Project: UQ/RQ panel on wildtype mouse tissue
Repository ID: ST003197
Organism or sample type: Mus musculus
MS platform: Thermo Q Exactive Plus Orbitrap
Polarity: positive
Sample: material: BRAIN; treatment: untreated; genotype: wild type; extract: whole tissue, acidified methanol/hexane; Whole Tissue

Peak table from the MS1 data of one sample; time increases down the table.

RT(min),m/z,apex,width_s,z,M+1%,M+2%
4.07,751.565,3.9e4,6,-,-,-
4.07,750.502,3.0e4,4,-,-,-
4.07,604.385,2.8e4,7,-,-,-
4.07,854.590,2.2e4,7,-,-,-
4.07,704.516,2.1e4,7,1,69,-
4.07,699.524,1.8e4,7,-,-,-
4.07,912.599,1.6e4,5,-,-,-
4.07,852.423,1.6e4,7,-,-,-
4.08,821.645,4.6e4,6,-,-,-
4.08,645.494,3.7e4,7,-,-,-
4.08,605.393,2.7e4,6,-,-,-
4.08,720.473,2.7e4,3,-,-,-
4.08,952.576,2.3e4,7,-,-,-
4.08,733.553,1.8e4,9,-,-,-
4.08,921.715,1.8e4,4,-,-,-
4.08,611.184,1.7e4,15,-,-,-
4.08,850.469,1.5e4,5,-,-,-
4.08,920.700,1.5e4,5,-,-,-
4.09,791.535,5.6e4,6,-,-,-
4.09,730.581,5.2e4,7,-,-,-
4.09,833.438,4.1e4,10,-,-,-
4.09,908.538,3.5e4,12,-,-,-
4.09,601.462,2.9e4,8,-,-,-
4.09,721.487,2.8e4,6,-,-,-
4.09,703.521,2.7e4,6,-,-,-
4.09,633.482,2.5e4,3,-,-,-
4.09,804.601,1.8e4,4,-,-,-
4.09,710.492,1.6e4,6,-,-,-
4.09,880.494,1.5e4,3,-,-,-
4.10,817.461,4.3e4,12,-,-,-
4.10,647.513,3.4e4,6,-,-,-
4.10,645.382,1.5e4,13,-,-,-
4.11,702.529,5.7e4,13,-,-,-
4.11,714.521,4.3e4,7,-,-,-
4.11,759.579,3.8e4,4,-,-,-
4.11,637.393,2.2e4,10,-,-,-
4.12,665.462,5.5e4,14,-,-,-
4.12,621.442,4.5e4,14,-,-,-
4.12,717.556,4.3e4,17,-,-,-
4.12,732.563,4.3e4,12,1,45,-
4.12,785.577,2.5e4,2,-,-,-
4.13,632.640,3.1e4,15,1,32,-
4.13,616.577,2.7e4,3,-,-,-
4.13,892.686,2.1e4,7,-,-,-
4.14,718.552,5.0e4,4,-,-,-
4.14,654.545,3.4e4,4,-,-,-
4.14,729.407,3.4e4,6,-,-,-
4.14,646.471,2.3e4,8,-,-,-
4.14,685.520,2.2e4,6,-,-,-
4.14,889.646,2.0e4,4,-,-,-
4.14,618.423,1.9e4,6,-,-,-
4.15,629.514,4.8e4,10,-,-,-
4.15,660.488,4.7e4,14,-,-,-
4.15,643.526,4.6e4,9,-,-,-
4.15,718.558,4.6e4,8,-,-,-
4.15,608.477,3.4e4,10,1,54,-
4.15,820.496,3.0e4,4,-,-,-
4.15,876.672,3.0e4,9,-,-,-
4.15,821.505,3.0e4,4,-,-,-
4.15,638.535,2.9e4,6,-,-,-
4.15,638.658,2.4e4,11,1,54,-
4.15,864.660,2.3e4,5,-,-,-
4.15,669.530,1.9e4,4,-,-,-
4.15,861.508,1.5e4,5,-,-,-
4.16,694.028,5.9e4,12,-,-,-
4.16,640.545,5.5e4,11,-,-,-
4.16,714.535,5.2e4,5,-,-,-
4.16,670.512,5.0e4,12,-,-,-
4.16,601.476,4.7e4,9,-,-,-
4.16,626.489,4.2e4,13,-,-,-
4.16,704.517,3.8e4,12,-,-,-
4.16,781.607,3.6e4,4,-,-,-
4.16,795.445,3.4e4,6,-,-,-
4.16,805.649,3.4e4,3,-,-,-
4.16,733.557,2.8e4,4,-,-,-
4.16,775.560,2.8e4,4,-,-,-
4.16,803.594,2.7e4,5,-,-,-
4.16,868.144,2.5e4,8,-,-,-
4.16,874.634,2.4e4,6,-,-,-
4.16,605.475,2.0e4,4,-,-,-
4.16,988.720,1.9e4,7,-,-,-
4.16,878.650,1.6e4,5,-,-,-
4.17,689.527,4.7e4,17,-,-,-
4.17,795.604,3.7e4,16,-,-,-
4.17,613.508,2.8e4,15,-,-,-
4.17,839.129,2.8e4,11,-,-,-
4.17,631.471,2.0e4,6,-,-,-
4.17,747.489,2.0e4,5,-,-,-
4.17,861.650,2.0e4,4,-,-,-
4.17,941.686,1.9e4,4,-,-,-
4.17,622.536,1.9e4,6,-,-,-
4.17,988.697,1.6e4,6,-,-,-
4.18,723.041,5.1e4,10,-,-,-
4.18,649.497,4.6e4,9,-,-,-
4.18,795.591,3.2e4,5,-,-,-
4.18,847.641,2.6e4,2,-,-,-
4.18,625.484,1.5e4,5,-,-,-
4.19,643.522,5.8e4,4,-,-,-
4.19,824.669,5.1e4,4,-,-,-
4.19,635.991,4.7e4,12,2,54,-
4.19,703.545,3.1e4,6,-,-,-
4.19,829.601,2.7e4,7,-,-,-
4.19,697.507,2.6e4,8,-,-,-
4.19,912.717,2.6e4,4,-,-,-
4.19,891.690,2.2e4,5,-,-,-
4.19,627.482,2.1e4,7,-,-,-
4.19,817.469,2.0e4,8,-,-,-
4.19,634.984,1.7e4,13,-,-,-
4.19,914.651,1.7e4,6,-,-,-
4.20,665.007,5.5e4,12,1,18,-
4.20,752.069,5.3e4,12,1,19,-
4.20,781.090,4.4e4,13,-,-,-
4.20,823.105,4.3e4,11,-,-,-
4.20,810.101,3.8e4,7,-,-,-
4.20,743.557,3.4e4,7,-,-,-
4.20,779.611,3.2e4,4,-,-,-
4.20,879.287,3.2e4,9,-,-,-
4.20,671.507,3.1e4,6,-,-,-
4.20,881.295,3.1e4,7,-,-,-
4.20,874.651,2.7e4,2,-,-,-
4.20,860.678,2.7e4,6,-,-,-
4.20,763.621,2.6e4,6,-,-,-
4.20,956.742,2.5e4,4,-,-,-
4.20,964.727,1.7e4,2,-,-,-
4.20,946.700,1.6e4,6,-,-,-
4.20,634.976,1.5e4,11,-,-,-
4.21,633.992,3.2e4,12,-,-,-
4.21,607.470,2.7e4,5,-,-,-
4.21,655.495,2.5e4,10,-,-,-
4.21,825.661,2.5e4,5,-,-,-
4.21,737.051,2.4e4,10,-,-,-
4.21,679.007,2.3e4,10,-,-,-
4.21,695.591,2.1e4,5,-,-,-
4.21,641.480,2.1e4,9,-,-,-
4.21,970.720,1.9e4,4,-,-,-
4.21,693.024,1.9e4,15,-,-,-
4.21,881.141,1.9e4,9,-,-,-
4.21,901.658,1.9e4,4,-,-,-
4.22,867.667,4.8e4,9,-,-,-
4.22,664.003,1.6e4,17,-,-,-
4.23,761.582,3.6e4,6,-,-,-
4.23,617.478,3.2e4,10,-,-,-
4.23,954.710,2.4e4,6,-,-,-
4.23,880.285,1.9e4,9,-,-,-
4.23,897.162,1.6e4,6,-,-,-
4.24,880.635,5.1e4,4,-,-,-
4.24,686.402,4.7e4,22,-,-,-
4.24,692.033,4.6e4,10,2,82,-
4.24,758.562,4.2e4,4,-,-,-
4.24,865.670,4.2e4,7,-,-,-
4.24,724.600,4.2e4,6,-,-,-
4.24,879.584,3.8e4,6,-,-,-
4.24,928.647,3.6e4,7,-,-,-
4.24,817.674,3.1e4,6,-,-,-
4.24,819.593,2.7e4,3,-,-,-
4.24,887.648,2.4e4,6,-,-,-
4.24,737.509,2.4e4,6,-,-,-
4.24,974.719,2.3e4,3,-,-,-
4.24,890.542,2.2e4,4,-,-,-
4.24,667.558,2.1e4,4,-,-,-
4.24,607.483,1.8e4,4,-,-,-
4.24,676.534,1.8e4,6,-,-,-
4.24,655.572,1.7e4,6,-,-,-
4.25,604.453,5.3e4,4,-,-,-
4.25,701.545,4.5e4,17,-,-,-
4.25,912.706,4.4e4,3,-,-,-
4.25,636.589,4.4e4,4,-,-,-
4.25,740.576,3.3e4,5,-,-,-
4.25,925.688,3.2e4,5,-,-,-
4.25,888.632,2.7e4,4,-,-,-
4.25,600.583,2.6e4,5,1,37,-
4.25,942.710,2.4e4,7,-,-,-
4.25,940.707,2.4e4,3,-,-,-
4.25,602.450,1.6e4,3,-,-,-
4.26,919.724,5.9e4,15,-,-,-
4.26,923.763,4.7e4,7,-,-,-
4.26,885.701,4.7e4,6,1,64,-
4.26,913.709,4.1e4,5,-,-,-
4.26,659.505,3.6e4,8,-,-,-
4.26,738.623,3.2e4,6,1,52,-
4.26,669.516,2.9e4,9,-,-,-
4.26,953.710,2.5e4,5,-,-,-
4.26,881.130,2.2e4,5,-,-,-
4.26,910.171,1.5e4,7,-,-,-
4.26,637.388,1.5e4,13,-,-,-
4.27,797.617,5.5e4,3,-,-,-
4.27,884.683,5.2e4,9,-,-,-
4.27,732.548,5.1e4,5,-,-,-
4.27,935.618,4.2e4,6,-,-,-
4.27,850.669,3.8e4,4,-,-,-
4.27,852.122,3.6e4,11,2,145,-
4.27,813.629,3.5e4,4,-,-,-
4.27,907.683,3.4e4,2,-,-,-
4.27,773.449,3.4e4,23,-,-,-
4.27,858.662,3.2e4,9,-,-,-
4.27,662.608,3.0e4,2,-,-,-
4.27,868.157,1.7e4,3,-,-,-
4.27,751.061,1.5e4,18,-,-,-
4.28,771.619,4.4e4,7,-,-,-
4.28,629.505,3.0e4,12,-,-,-
4.28,876.662,2.7e4,4,-,-,-
4.28,627.493,1.7e4,4,-,-,-
4.28,780.081,1.6e4,6,-,-,-
4.29,882.677,4.7e4,6,-,-,-
4.29,660.497,4.3e4,3,-,-,-
4.29,659.524,4.2e4,11,-,-,-
4.29,936.734,4.0e4,5,-,-,-
4.29,615.488,4.0e4,14,-,-,-
4.29,891.704,3.9e4,6,-,-,-
4.29,872.627,3.8e4,5,-,-,-
4.29,651.562,3.2e4,5,-,-,-
4.29,833.620,3.2e4,4,-,-,-
4.29,873.641,3.2e4,6,-,-,-
4.29,932.684,2.2e4,8,-,-,-
4.30,880.649,5.8e4,11,-,-,-
4.30,844.699,5.8e4,6,-,-,-
4.30,912.721,5.5e4,11,1,72,-
4.30,673.515,5.5e4,6,-,-,-
4.30,624.561,5.1e4,9,-,-,-
4.30,714.557,4.9e4,9,-,-,-
4.30,745.587,4.9e4,9,-,-,-
4.30,685.549,4.2e4,10,-,-,-
4.30,668.594,4.2e4,9,-,-,-
4.30,956.728,3.9e4,10,1,87,-
4.30,645.511,3.9e4,4,-,-,-
4.30,615.590,3.9e4,5,1,34,-
4.30,915.694,3.7e4,5,-,-,-
4.30,954.729,3.5e4,4,-,-,-
4.30,708.608,3.5e4,6,1,64,-
4.30,888.615,3.4e4,4,-,-,-
4.30,818.611,3.3e4,4,-,-,-
4.30,674.506,3.3e4,4,-,-,-
4.30,984.761,3.3e4,9,-,-,-
4.30,611.357,3.2e4,17,1,27,-
4.30,618.484,3.1e4,7,-,-,-
4.30,982.738,3.1e4,6,1,81,-
4.30,996.745,3.0e4,7,-,-,-
4.30,916.677,3.0e4,4,-,-,-
4.30,959.709,2.9e4,7,-,-,-
4.30,650.543,2.9e4,9,-,-,-
4.30,829.592,2.8e4,3,-,-,-
4.30,625.574,2.6e4,10,-,-,-
4.30,901.678,2.4e4,4,-,-,-
4.30,986.744,2.4e4,10,-,-,-
4.30,646.505,2.3e4,10,-,-,-
4.30,713.543,2.3e4,8,-,-,-
4.30,693.013,1.7e4,6,-,-,-
4.31,919.732,5.7e4,9,1,89,-
4.31,908.695,5.6e4,9,-,-,-
4.31,742.575,5.5e4,12,-,-,-
4.31,724.633,5.4e4,4,-,-,-
4.31,714.549,5.2e4,7,-,-,-
4.31,670.529,4.9e4,10,-,-,-
4.31,938.717,4.9e4,10,1,72,-
4.31,624.550,4.5e4,12,-,-,-
4.31,989.704,4.4e4,11,-,-,-
4.31,994.750,4.3e4,4,-,-,-
4.31,966.744,4.1e4,11,-,-,-
4.31,630.498,3.9e4,18,-,-,-
4.31,621.432,3.7e4,13,-,-,-
4.31,933.702,3.6e4,4,-,-,-
4.31,695.608,3.5e4,14,-,-,-
4.31,615.369,3.0e4,3,-,-,-
4.31,969.729,2.9e4,7,-,-,-
4.31,675.508,2.9e4,5,-,-,-
4.31,739.521,2.7e4,3,-,-,-
4.31,946.720,2.7e4,14,-,-,-
4.31,635.446,2.5e4,10,-,-,-
4.31,676.566,2.5e4,6,-,-,-
4.31,981.737,2.3e4,7,-,-,-
4.31,679.580,2.3e4,6,-,-,-
4.31,665.577,2.2e4,4,-,-,-
4.31,647.433,2.2e4,4,-,-,-
4.31,993.736,2.1e4,5,-,-,-
4.31,621.534,2.1e4,7,-,-,-
4.31,649.433,2.0e4,8,-,-,-
4.31,985.742,1.7e4,7,-,-,-
4.32,788.643,4.6e4,5,-,-,-
4.32,779.094,3.8e4,8,-,-,-
4.32,940.735,3.8e4,9,-,-,-
4.32,736.623,3.7e4,5,-,-,-
4.32,762.608,3.6e4,4,-,-,-
4.32,649.533,3.6e4,6,-,-,-
4.32,972.742,3.4e4,9,1,94,-
4.32,952.737,2.9e4,9,-,-,-
4.32,723.494,2.6e4,5,-,-,-
4.32,975.733,2.3e4,13,-,-,-
4.32,875.554,1.9e4,2,-,-,-
4.33,721.054,5.1e4,10,-,-,-
4.33,769.639,4.5e4,9,-,-,-
4.33,766.531,3.7e4,7,-,-,-
4.33,619.418,3.3e4,5,-,-,-
4.33,961.723,1.6e4,7,-,-,-
4.34,730.563,5.9e4,7,-,-,-
4.34,722.511,5.5e4,7,-,-,-
4.34,763.565,5.1e4,2,-,-,-
4.34,632.619,3.9e4,7,-,-,-
4.34,898.747,3.6e4,4,-,-,-
4.34,712.579,3.4e4,7,-,-,-
4.34,971.746,3.1e4,2,-,-,-
4.34,948.746,2.7e4,4,-,-,-
4.34,722.040,1.5e4,18,-,-,-
4.36,728.586,5.1e4,8,-,-,-
4.36,883.684,4.8e4,7,-,-,-
4.36,923.746,4.5e4,10,-,-,-
4.36,892.695,4.2e4,9,-,-,-
4.36,682.612,3.8e4,9,-,-,-
4.36,984.776,2.8e4,4,-,-,-
4.36,861.658,2.8e4,5,-,-,-
4.36,645.498,2.5e4,6,-,-,-
4.36,947.732,2.4e4,9,-,-,-
4.36,655.381,2.4e4,18,1,40,-
4.36,620.523,2.3e4,2,-,-,-
4.36,903.710,2.1e4,2,-,-,-
4.36,643.370,2.1e4,23,-,-,-
4.36,677.573,1.8e4,4,-,-,-
4.37,994.769,4.0e4,6,-,-,-
4.37,950.741,3.9e4,4,-,-,-
4.37,740.642,3.4e4,4,-,-,-
4.37,995.759,3.2e4,9,-,-,-
4.37,692.585,3.2e4,3,-,-,-
4.37,695.446,3.0e4,6,-,-,-
4.37,928.753,2.2e4,3,-,-,-
4.38,969.752,4.1e4,6,-,-,-
4.38,998.759,1.5e4,7,-,-,-
4.39,919.738,5.3e4,5,-,-,-
4.39,936.724,4.9e4,10,-,-,-
4.39,910.716,4.5e4,7,-,-,-
4.39,636.559,4.4e4,9,-,-,-
4.39,747.632,3.9e4,2,-,-,-
4.39,876.638,3.3e4,4,-,-,-
4.39,723.634,2.5e4,6,-,-,-
4.39,982.747,2.5e4,6,-,-,-
4.39,977.755,2.2e4,6,-,-,-
4.40,666.614,4.9e4,5,-,-,-
4.40,894.171,4.9e4,6,1,36,-
4.40,681.483,4.6e4,3,-,-,-
4.40,710.623,4.6e4,7,-,-,-
4.40,913.742,3.8e4,3,-,-,-
4.40,918.732,3.6e4,5,-,-,-
4.40,698.542,3.5e4,4,-,-,-
4.40,951.733,3.3e4,8,-,-,-
4.40,687.544,3.2e4,6,-,-,-
4.40,668.609,3.1e4,2,-,-,-
4.40,932.622,2.9e4,4,-,-,-
4.40,767.532,2.4e4,4,-,-,-
4.40,990.739,2.3e4,5,-,-,-
4.40,928.604,2.2e4,4,-,-,-
4.40,855.138,2.0e4,3,-,-,-
4.40,918.571,1.9e4,4,-,-,-
4.41,855.627,4.3e4,2,-,-,-
4.41,717.535,2.9e4,4,-,-,-
4.41,920.575,2.8e4,4,-,-,-
4.41,983.752,2.7e4,10,-,-,-
4.41,623.386,1.8e4,12,-,-,-
4.41,963.740,1.7e4,3,-,-,-
4.41,879.617,1.7e4,4,-,-,-
4.42,917.710,5.1e4,7,-,-,-
4.42,770.643,4.9e4,5,-,-,-
4.42,703.567,3.9e4,8,-,-,-
4.42,925.745,3.3e4,6,-,-,-
4.42,701.553,3.2e4,7,-,-,-
4.42,731.580,2.6e4,4,-,-,-
4.42,948.763,2.5e4,3,-,-,-
4.42,929.621,2.3e4,4,-,-,-
4.42,988.724,1.9e4,2,-,-,-
4.42,906.736,1.9e4,3,-,-,-
4.43,652.578,4.4e4,4,-,-,-
4.43,708.626,3.8e4,5,-,-,-
4.43,923.196,3.3e4,4,-,-,-
4.43,704.606,2.5e4,4,-,-,-
4.43,859.674,2.0e4,4,-,-,-
4.43,985.760,1.8e4,5,-,-,-
4.44,678.589,5.0e4,9,-,-,-
4.44,722.491,4.7e4,5,-,-,-
4.44,692.595,3.0e4,3,-,-,-
4.44,711.444,2.1e4,6,-,-,-
4.45,957.717,2.8e4,7,-,-,-
4.46,964.742,3.7e4,9,-,-,-
4.56,878.682,5.9e4,4,-,-,-
4.56,730.589,5.5e4,4,-,-,-
4.56,738.657,5.4e4,5,-,-,-
4.57,685.571,5.0e4,3,-,-,-
4.57,967.723,4.8e4,6,-,-,-
4.57,692.629,4.3e4,4,-,-,-
4.57,994.766,4.2e4,5,-,-,-
4.57,667.538,4.1e4,2,-,-,-
4.58,946.773,5.8e4,2,-,-,-
4.58,977.774,5.8e4,9,-,-,-
4.58,669.556,5.5e4,3,-,-,-
4.58,707.628,5.3e4,4,-,-,-
4.58,948.782,4.8e4,6,-,-,-
4.58,881.678,4.3e4,3,-,-,-
4.58,996.795,4.2e4,4,-,-,-
4.59,733.542,5.6e4,7,-,-,-
4.59,929.715,3.8e4,3,-,-,-
4.59,988.754,3.0e4,4,-,-,-
4.59,691.624,2.1e4,9,-,-,-
4.59,611.356,2.0e4,20,-,-,-
4.60,667.652,3.2e4,4,-,-,-
